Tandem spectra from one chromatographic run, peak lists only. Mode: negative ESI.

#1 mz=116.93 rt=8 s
100.93 <57>, 116.93 <100>

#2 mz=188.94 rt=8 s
126.91 <100>

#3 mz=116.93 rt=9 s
116.93 <100>

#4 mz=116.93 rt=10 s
100.93 <75>, 116.93 <100>

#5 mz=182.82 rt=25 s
182.83 <100>

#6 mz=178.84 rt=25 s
178.84 <100>

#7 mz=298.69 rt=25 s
115.00 <81>, 129.02 <83>, 144.91 <100>, 182.82 <85>

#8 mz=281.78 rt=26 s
116.97 <100>, 118.97 <50>, 138.87 <17>, 180.83 <53>

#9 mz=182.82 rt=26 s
182.82 <100>

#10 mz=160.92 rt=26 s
160.84 <100>

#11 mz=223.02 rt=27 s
126.91 <3>, 138.87 <5>, 140.87 <5>, 141.02 <100>

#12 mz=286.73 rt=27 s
127.00 <7>, 180.83 <7>, 182.82 <100>, 184.82 <60>

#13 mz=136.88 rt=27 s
136.88 <100>

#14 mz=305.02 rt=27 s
126.90 <4>, 138.87 <3>, 140.87 <9>, 141.02 <100>, 142.02 <9>, 182.82 <11>
184.82 <10>

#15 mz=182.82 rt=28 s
182.82 <100>, 183.30 <3>

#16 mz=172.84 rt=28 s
126.90 <6>, 128.89 <100>, 172.84 <51>

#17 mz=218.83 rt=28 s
126.90 <13>, 172.84 <100>, 174.84 <61>

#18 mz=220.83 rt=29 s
126.91 <22>, 172.84 <2>, 174.84 <100>

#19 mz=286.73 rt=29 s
126.91 <5>, 132.93 <9>, 182.82 <100>, 184.82 <77>

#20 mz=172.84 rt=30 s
127.90 <4>, 128.89 <100>, 132.58 <3>, 172.84 <65>

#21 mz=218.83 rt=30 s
126.90 <23>, 172.84 <2>, 173.85 <2>, 174.84 <100>

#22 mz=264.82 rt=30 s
126.90 <100>, 220.83 <59>

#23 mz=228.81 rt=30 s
126.90 <100>, 228.81 <11>

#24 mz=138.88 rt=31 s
138.88 <100>

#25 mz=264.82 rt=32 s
126.90 <100>, 220.83 <53>

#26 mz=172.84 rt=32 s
128.89 <100>, 172.82 <4>, 172.84 <82>, 172.89 <6>

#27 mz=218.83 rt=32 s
126.91 <25>, 172.84 <3>, 174.84 <100>, 218.83 <3>

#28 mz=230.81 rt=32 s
126.91 <100>, 230.81 <31>

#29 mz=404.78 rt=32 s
126.91 <100>, 130.89 <21>, 148.91 <21>, 160.14 <21>, 172.84 <27>, 174.84 <33>
180.83 <28>, 182.83 <35>, 184.82 <22>, 216.83 <31>, 218.83 <25>, 278.83 <23>
310.84 <66>, 404.78 <70>

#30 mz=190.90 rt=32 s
118.91 <100>, 119.92 <9>, 120.05 <5>, 126.91 <10>, 162.90 <7>, 190.90 <18>

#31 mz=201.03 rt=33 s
157.04 <100>

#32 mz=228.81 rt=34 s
126.90 <100>, 228.81 <25>

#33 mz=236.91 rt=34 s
126.91 <100>, 194.98 <73>

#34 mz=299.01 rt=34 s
126.90 <22>, 129.02 <7>, 148.95 <9>, 162.92 <9>, 172.84 <34>, 173.01 <27>
174.84 <21>, 174.99 <45>, 180.83 <9>, 182.83 <16>, 184.82 <6>, 216.83 <6>
217.00 <100>, 218.01 <13>

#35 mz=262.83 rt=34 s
126.91 <100>, 218.83 <50>, 220.83 <6>

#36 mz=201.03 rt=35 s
153.01 <51>, 157.04 <100>, 159.89 <74>

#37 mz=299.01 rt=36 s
108.94 <3>, 126.91 <20>, 148.95 <5>, 172.84 <32>, 173.01 <25>, 174.84 <9>
174.99 <23>, 182.82 <7>, 216.83 <5>, 216.83 <5>, 217.00 <100>, 218.01 <10>

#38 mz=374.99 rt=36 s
126.91 <87>, 129.78 <25>, 172.84 <16>, 174.99 <25>, 217.00 <100>

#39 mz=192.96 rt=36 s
120.91 <100>, 192.90 <21>

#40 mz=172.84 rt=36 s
128.89 <78>, 172.83 <45>, 172.84 <100>

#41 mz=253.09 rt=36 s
131.03 <100>, 253.22 <92>

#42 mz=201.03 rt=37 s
113.05 <28>, 157.04 <100>, 158.03 <23>

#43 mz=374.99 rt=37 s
126.91 <36>, 173.01 <33>, 174.99 <39>, 217.00 <100>

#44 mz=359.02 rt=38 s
174.99 <29>, 201.03 <38>, 217.00 <100>, 358.73 <23>

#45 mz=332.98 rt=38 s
126.90 <97>, 173.01 <36>, 174.99 <100>, 217.00 <60>

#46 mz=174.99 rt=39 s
132.98 <100>, 174.91 <50>

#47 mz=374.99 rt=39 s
126.90 <41>, 173.01 <48>, 174.99 <22>, 217.00 <100>, 218.01 <19>

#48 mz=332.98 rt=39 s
126.90 <46>, 174.99 <100>, 217.00 <66>, 290.80 <38>

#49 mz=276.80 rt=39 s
126.91 <100>, 276.80 <58>

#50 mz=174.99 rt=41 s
174.84 <100>

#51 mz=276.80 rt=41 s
126.91 <100>, 276.80 <58>

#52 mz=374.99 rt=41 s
126.91 <28>, 173.01 <30>, 174.99 <20>, 217.00 <100>

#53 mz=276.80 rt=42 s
126.91 <100>, 276.80 <42>

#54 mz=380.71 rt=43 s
126.90 <100>, 202.99 <5>, 380.71 <24>

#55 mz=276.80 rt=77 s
126.90 <100>, 276.80 <43>

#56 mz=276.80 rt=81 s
126.53 <4>, 126.90 <100>, 276.80 <43>

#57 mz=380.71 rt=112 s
126.91 <100>, 380.72 <16>

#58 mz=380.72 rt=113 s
126.90 <100>, 380.71 <15>

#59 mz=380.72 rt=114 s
126.91 <100>, 380.71 <11>

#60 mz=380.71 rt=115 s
126.91 <100>, 380.72 <10>

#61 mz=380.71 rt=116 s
126.91 <100>, 380.71 <12>

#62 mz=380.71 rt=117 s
126.91 <100>, 380.71 <11>

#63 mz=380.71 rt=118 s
126.91 <100>, 344.84 <3>, 380.72 <21>

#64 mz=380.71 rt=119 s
126.91 <100>, 380.71 <18>

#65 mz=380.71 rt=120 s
126.91 <100>, 380.71 <15>

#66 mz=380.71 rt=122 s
126.90 <100>, 380.71 <22>

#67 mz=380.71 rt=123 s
126.90 <100>, 380.71 <14>

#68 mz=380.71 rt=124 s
126.91 <100>, 253.81 <2>, 380.71 <20>

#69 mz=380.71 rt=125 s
126.91 <100>, 380.71 <11>

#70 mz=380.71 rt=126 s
126.90 <100>, 380.71 <11>

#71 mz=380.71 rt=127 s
126.91 <100>, 380.71 <11>

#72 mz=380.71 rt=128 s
126.90 <100>, 380.71 <9>

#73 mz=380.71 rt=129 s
126.91 <100>, 298.90 <3>, 380.72 <14>

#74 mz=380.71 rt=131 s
126.90 <100>, 380.71 <18>

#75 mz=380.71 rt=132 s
126.91 <100>, 380.71 <12>

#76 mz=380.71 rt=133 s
126.90 <100>, 380.71 <16>

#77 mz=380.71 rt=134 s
126.90 <100>, 380.71 <10>

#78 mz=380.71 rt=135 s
126.90 <100>, 380.71 <9>

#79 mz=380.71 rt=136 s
126.90 <100>, 380.71 <11>

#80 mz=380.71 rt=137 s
126.91 <100>, 380.71 <15>

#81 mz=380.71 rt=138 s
126.91 <100>, 380.71 <18>

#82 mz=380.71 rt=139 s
126.90 <100>, 380.71 <13>

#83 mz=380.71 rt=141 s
126.90 <100>, 380.71 <12>

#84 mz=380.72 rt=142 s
126.90 <100>, 380.72 <11>

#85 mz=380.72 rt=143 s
126.91 <100>, 380.71 <18>

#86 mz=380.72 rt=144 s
126.91 <100>, 380.72 <13>

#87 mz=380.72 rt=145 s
126.91 <100>, 380.72 <9>

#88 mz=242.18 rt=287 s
198.07 <41>, 225.15 <87>, 226.15 <28>, 242.17 <100>

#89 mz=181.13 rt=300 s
111.08 <100>

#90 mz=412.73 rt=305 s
152.28 <4>, 158.95 <4>, 206.80 <5>, 248.75 <14>, 250.75 <100>, 252.75 <27>

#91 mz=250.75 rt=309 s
206.95 <100>

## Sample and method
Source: Asparagopsis taxiformis
Acquired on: Bruker timsTOF
Preparation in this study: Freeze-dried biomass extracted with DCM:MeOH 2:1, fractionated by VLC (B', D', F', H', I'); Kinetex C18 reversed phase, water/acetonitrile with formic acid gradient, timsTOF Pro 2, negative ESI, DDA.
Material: gametophyte thalli
Time: Summer
Sampling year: 2023
Sample: fractiontype: H'; temp: 28
Study: Seasonal Signatures in Asparagopsis taxiformis (Rhodophyta) Holobiont: Linking Epiphytic Microbial Communities, Metabolite Profiles, and Bioactivity
